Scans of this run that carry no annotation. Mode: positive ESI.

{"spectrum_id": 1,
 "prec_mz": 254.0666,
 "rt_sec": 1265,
 "mass": [108.044, 92.050, 156.015, 160.086, 110.050, 93.058, 132.068, 107.083, 119.070, 47.927, 107.062, 108.068, 189.085, 208.109],
 "height": [100, 28, 24, 22, 15, 15, 11, 9, 8, 8, 8, 8, 8, 8]}

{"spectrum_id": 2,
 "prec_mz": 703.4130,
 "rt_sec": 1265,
 "mass": [243.136, 215.138, 261.147, 374.229, 213.162, 102.055, 132.102, 262.146, 185.162, 486.232, 356.231, 458.242, 214.161, 437.229],
 "height": [100, 98, 38, 30, 30, 29, 26, 22, 19, 17, 13, 13, 13, 12]}

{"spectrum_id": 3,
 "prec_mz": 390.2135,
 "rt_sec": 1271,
 "mass": [120.081, 197.129, 121.086, 186.090, 132.104, 130.059, 167.090, 103.055, 130.091, 231.114, 197.024, 223.049, 73.913, 281.035],
 "height": [100, 31, 16, 11, 11, 10, 9, 8, 7, 7, 6, 6, 6, 6]}

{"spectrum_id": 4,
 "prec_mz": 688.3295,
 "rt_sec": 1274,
 "mass": [159.091, 371.139, 318.181, 301.155, 240.098, 318.127, 529.223, 295.139, 319.185, 104.052, 557.217, 160.096, 290.134, 187.086],
 "height": [100, 49, 46, 33, 28, 24, 21, 15, 13, 13, 13, 12, 11, 10]}

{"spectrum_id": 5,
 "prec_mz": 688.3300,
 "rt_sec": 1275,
 "mass": [159.092, 318.181, 371.139, 240.098, 301.155, 318.127, 160.095, 290.132, 343.143, 104.053, 557.217, 372.139, 295.139, 529.223],
 "height": [100, 33, 29, 24, 23, 16, 15, 15, 15, 14, 13, 12, 10, 9]}

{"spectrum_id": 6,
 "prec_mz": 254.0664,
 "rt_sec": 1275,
 "mass": [108.044, 92.051, 99.056, 156.012, 107.063, 147.079, 160.086, 109.047, 93.056, 48.039, 110.073, 238.075, 79.870, 121.100],
 "height": [100, 17, 14, 12, 10, 9, 8, 8, 6, 6, 6, 6, 5, 5]}

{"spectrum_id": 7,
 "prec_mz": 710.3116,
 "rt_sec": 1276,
 "mass": [277.154, 136.077, 249.160, 173.089, 411.126, 159.086, 226.118, 598.227, 120.080, 419.227, 427.255, 597.206, 243.141, 213.165],
 "height": [100, 78, 50, 41, 37, 36, 34, 34, 32, 32, 32, 31, 30, 28]}

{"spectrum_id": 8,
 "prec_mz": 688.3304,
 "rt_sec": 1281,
 "mass": [159.090, 318.179, 371.137, 240.097, 301.154, 318.125, 343.145, 319.179, 290.132, 104.054, 557.209, 372.140, 529.211, 291.138],
 "height": [100, 59, 48, 43, 40, 29, 24, 23, 19, 19, 16, 15, 15, 14]}

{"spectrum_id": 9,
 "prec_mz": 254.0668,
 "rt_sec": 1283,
 "mass": [108.044, 156.012, 92.049, 93.056, 160.085, 99.056, 146.072, 158.009, 107.063, 143.061, 130.082, 94.067, 134.987, 132.067],
 "height": [100, 22, 21, 14, 11, 11, 9, 6, 5, 5, 4, 4, 4, 4]}

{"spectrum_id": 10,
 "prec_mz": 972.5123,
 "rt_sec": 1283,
 "mass": [643.256, 756.346, 501.181, 572.218, 855.412, 644.263, 401.277, 472.315, 573.227, 355.231, 757.341, 229.155, 285.200, 217.158],
 "height": [100, 60, 32, 27, 26, 21, 21, 20, 17, 17, 14, 12, 10, 10]}

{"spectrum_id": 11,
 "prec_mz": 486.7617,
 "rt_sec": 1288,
 "mass": [263.138, 120.081, 158.045, 118.086, 217.153, 256.166, 231.061, 130.048, 264.144, 273.072, 322.173, 388.100, 159.048, 197.129],
 "height": [100, 44, 34, 24, 18, 18, 18, 17, 16, 16, 16, 15, 14, 14]}

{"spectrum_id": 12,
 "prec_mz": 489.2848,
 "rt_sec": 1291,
 "mass": [120.081, 118.086, 197.125, 121.083, 242.201, 154.085, 132.103, 136.075, 102.057, 253.198, 472.103, 92.085, 129.066, 143.042],
 "height": [100, 23, 17, 14, 12, 11, 9, 9, 9, 9, 9, 8, 8, 8]}

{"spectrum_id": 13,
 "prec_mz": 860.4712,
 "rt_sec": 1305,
 "mass": [381.176, 494.259, 267.136, 358.173, 216.099, 476.241, 382.185, 607.342, 496.263, 359.171, 495.248, 267.169, 487.167, 254.049],
 "height": [100, 59, 27, 25, 22, 14, 12, 12, 12, 11, 11, 10, 9, 9]}

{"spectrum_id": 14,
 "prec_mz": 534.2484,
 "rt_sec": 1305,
 "mass": [159.091, 335.139, 187.087, 130.066, 120.083, 160.096, 188.090, 155.078, 369.154, 166.087, 144.079, 213.161, 104.103, 132.082],
 "height": [100, 17, 16, 14, 13, 11, 8, 5, 5, 5, 5, 4, 4, 4]}

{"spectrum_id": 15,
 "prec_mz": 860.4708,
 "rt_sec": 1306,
 "mass": [381.178, 494.256, 358.170, 267.135, 216.103, 495.268, 329.183, 382.180, 359.171, 363.174, 268.138, 476.253, 363.222, 607.351],
 "height": [100, 50, 45, 29, 27, 25, 19, 19, 12, 10, 10, 10, 10, 9]}

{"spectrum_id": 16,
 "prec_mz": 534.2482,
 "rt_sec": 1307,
 "mass": [159.092, 187.086, 160.096, 335.138, 278.045, 132.083, 336.138, 144.079, 120.080, 384.217, 166.083, 269.132, 134.097, 169.099],
 "height": [100, 26, 18, 17, 15, 15, 14, 13, 12, 10, 9, 8, 7, 7]}

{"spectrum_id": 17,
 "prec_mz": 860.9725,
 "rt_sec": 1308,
 "mass": [494.260, 381.175, 267.138, 216.096, 495.265, 359.167, 358.173, 382.181, 496.258, 329.185, 500.239, 727.445, 607.333, 709.379],
 "height": [100, 92, 75, 30, 25, 25, 23, 23, 19, 13, 12, 10, 10, 10]}

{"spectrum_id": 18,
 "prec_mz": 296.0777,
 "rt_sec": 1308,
 "mass": [134.061, 108.044, 160.086, 135.062, 147.076, 146.072, 99.055, 93.058, 156.014, 157.013, 92.053, 198.021, 136.077, 119.084],
 "height": [100, 52, 23, 22, 18, 16, 12, 11, 10, 10, 10, 9, 9, 8]}

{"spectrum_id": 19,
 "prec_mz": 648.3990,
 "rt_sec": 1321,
 "mass": [229.154, 230.155, 342.235, 315.166, 428.248, 217.137, 485.276, 470.255, 243.142, 326.176, 397.176, 357.170, 383.229, 393.188],
 "height": [100, 17, 15, 13, 12, 12, 11, 11, 11, 10, 9, 9, 9, 9]}

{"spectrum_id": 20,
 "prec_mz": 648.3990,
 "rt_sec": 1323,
 "mass": [229.155, 230.156, 158.966, 136.074, 287.171, 342.240, 341.222, 485.260, 527.319, 118.087, 395.190, 563.356, 132.098, 265.197],
 "height": [100, 36, 14, 12, 11, 10, 9, 9, 9, 9, 9, 9, 9, 9]}

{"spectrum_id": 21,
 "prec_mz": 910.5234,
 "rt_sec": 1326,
 "mass": [253.117, 486.239, 229.156, 169.132, 425.275, 682.354, 458.238, 296.192, 216.098, 136.075, 364.181, 453.233, 683.367, 278.160],
 "height": [100, 65, 42, 40, 32, 31, 29, 28, 26, 23, 20, 19, 17, 14]}

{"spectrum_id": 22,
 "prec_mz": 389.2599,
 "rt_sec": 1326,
 "mass": [195.117, 110.095, 208.066, 268.184, 120.085, 169.132, 156.081, 211.068, 219.077, 298.019, 120.065, 214.080, 292.291, 139.118],
 "height": [100, 91, 88, 75, 72, 72, 69, 69, 69, 69, 66, 66, 66, 63]}

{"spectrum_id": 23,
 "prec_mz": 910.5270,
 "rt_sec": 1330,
 "mass": [253.117, 425.275, 169.134, 229.155, 486.237, 682.355, 683.350, 487.235, 136.075, 254.117, 453.233, 216.100, 188.103, 366.199],
 "height": [100, 90, 60, 48, 41, 35, 29, 27, 23, 23, 21, 20, 18, 18]}

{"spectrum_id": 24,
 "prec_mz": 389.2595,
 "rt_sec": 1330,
 "mass": [120.082, 142.088, 147.014, 175.087, 307.870, 227.817, 112.031, 180.962, 188.070, 211.131, 224.105, 242.095, 250.211, 254.120],
 "height": [100, 100, 96, 96, 89, 85, 81, 81, 81, 81, 78, 78, 78, 74]}

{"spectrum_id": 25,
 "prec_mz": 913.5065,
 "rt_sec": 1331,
 "mass": [253.118, 682.351, 425.276, 683.353, 453.230, 366.202, 229.156, 216.098, 426.276, 684.358, 515.227, 486.233, 654.369, 136.072],
 "height": [100, 48, 47, 30, 30, 26, 22, 20, 19, 18, 17, 15, 15, 13]}

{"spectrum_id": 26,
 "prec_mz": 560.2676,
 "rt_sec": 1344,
 "mass": [159.092, 187.087, 301.155, 160.095, 132.081, 130.069, 273.155, 167.081, 318.178, 243.078, 302.159, 170.063, 144.083, 290.131],
 "height": [100, 27, 22, 20, 13, 13, 10, 10, 8, 8, 8, 8, 7, 7]}

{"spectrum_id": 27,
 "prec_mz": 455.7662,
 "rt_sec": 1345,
 "mass": [229.155, 373.151, 169.133, 259.109, 345.155, 120.084, 325.199, 374.147, 121.085, 231.117, 346.159, 269.165, 166.093, 371.269],
 "height": [100, 33, 29, 16, 16, 15, 13, 13, 11, 11, 8, 8, 7, 7]}

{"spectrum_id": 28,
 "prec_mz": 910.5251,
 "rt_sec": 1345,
 "mass": [486.235, 229.156, 425.276, 169.133, 682.357, 426.277, 654.354, 683.358, 197.128, 487.236, 458.241, 583.294, 230.158, 170.138],
 "height": [100, 94, 84, 73, 70, 27, 22, 22, 21, 18, 17, 17, 14, 14]}

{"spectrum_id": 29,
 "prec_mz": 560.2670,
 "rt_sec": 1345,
 "mass": [159.092, 301.155, 187.084, 160.094, 318.180, 132.080, 243.080, 167.083, 130.066, 302.155, 133.106, 229.118, 171.067, 273.161],
 "height": [100, 34, 18, 17, 12, 11, 11, 11, 10, 8, 8, 7, 7, 7]}

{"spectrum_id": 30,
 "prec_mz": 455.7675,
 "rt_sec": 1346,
 "mass": [229.154, 169.133, 373.152, 197.129, 316.130, 230.156, 231.113, 325.185, 232.122, 374.150, 170.136, 397.260, 120.080, 396.258],
 "height": [100, 38, 22, 21, 19, 19, 15, 15, 12, 11, 11, 10, 9, 9]}

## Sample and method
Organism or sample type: Homo sapiens
Mass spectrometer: maXis
Material: sputum
Clinical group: cystic fibrosis
Method: maXis instrument, HPLC
Project: CF sputum HPLC CF v non-CF maxis
